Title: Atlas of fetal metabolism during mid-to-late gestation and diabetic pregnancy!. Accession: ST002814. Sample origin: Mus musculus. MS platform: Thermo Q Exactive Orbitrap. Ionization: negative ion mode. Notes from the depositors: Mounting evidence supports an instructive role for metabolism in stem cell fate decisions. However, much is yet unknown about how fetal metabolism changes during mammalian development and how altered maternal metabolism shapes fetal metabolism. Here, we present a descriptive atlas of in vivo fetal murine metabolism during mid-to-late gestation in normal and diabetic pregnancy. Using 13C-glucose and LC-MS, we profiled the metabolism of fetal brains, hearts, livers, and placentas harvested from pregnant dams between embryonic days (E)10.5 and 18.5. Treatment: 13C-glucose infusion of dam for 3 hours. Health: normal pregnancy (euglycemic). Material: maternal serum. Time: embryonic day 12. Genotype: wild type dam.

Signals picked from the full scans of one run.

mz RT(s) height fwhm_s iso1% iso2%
166.0449 1528 1.5e4 28 - -
291.1987 1528 1.1e4 152 - -
79.9554 1535 2.5e4 176 - -
167.0520 1535 1.8e4 25 - -
94.9550 1539 1.3e4 28 - -
424.9107 1539 1.0e4 150 - -
184.9515 1550 3.0e4 56 - -
106.0394 1553 9.3e4 14 - -
109.0390 1553 2.6e4 17 - -
83.0235 1553 1.6e4 17 - -
97.0391 1553 1.1e4 74 - -
95.0234 1553 1.0e4 63 - -
182.9419 1557 1.3e4 28 - -
91.0295 1557 1.3e4 260 - -
182.9871 1560 9.2e4 35 - -
88.0469 1560 1.0e4 87 - -
182.9953 1567 3.2e4 39 - -
167.0520 1571 1.8e4 35 - -
169.0857 1571 1.7e4 183 - -
182.8979 1574 9.3e4 109 - -
184.9513 1574 2.9e4 81 - -
182.9380 1578 8.1e4 28 - -
79.9554 1578 2.4e4 46 - -
166.0601 1588 1.7e4 84 - -
95.0042 1588 1.3e4 63 - -
167.0519 1592 2.1e4 14 - -
184.9853 1595 3.2e4 35 - -
94.9914 1595 2.8e4 45 - -
183.0290 1602 1.1e5 83 - -
185.0272 1602 3.7e4 80 - -
182.8950 1605 6.6e4 21 - -
182.9907 1612 1.1e5 45 - -
166.0600 1612 1.6e4 55 - -
184.9883 1616 4.2e4 45 - -
182.9961 1616 2.8e4 97 - -
183.0258 1626 5.9e4 25 - -
184.9520 1626 2.9e4 77 - -
167.0520 1634 1.9e4 17 - -
101.0592 1644 4.7e5 49 - -
184.9300 1644 3.0e4 21 - -
166.0769 1654 2.9e4 35 - -
184.9681 1654 2.2e4 118 - -
171.0186 1661 1.0e4 59 - -
182.9953 1668 3.9e4 34 - -
182.9383 1671 7.0e4 21 - -
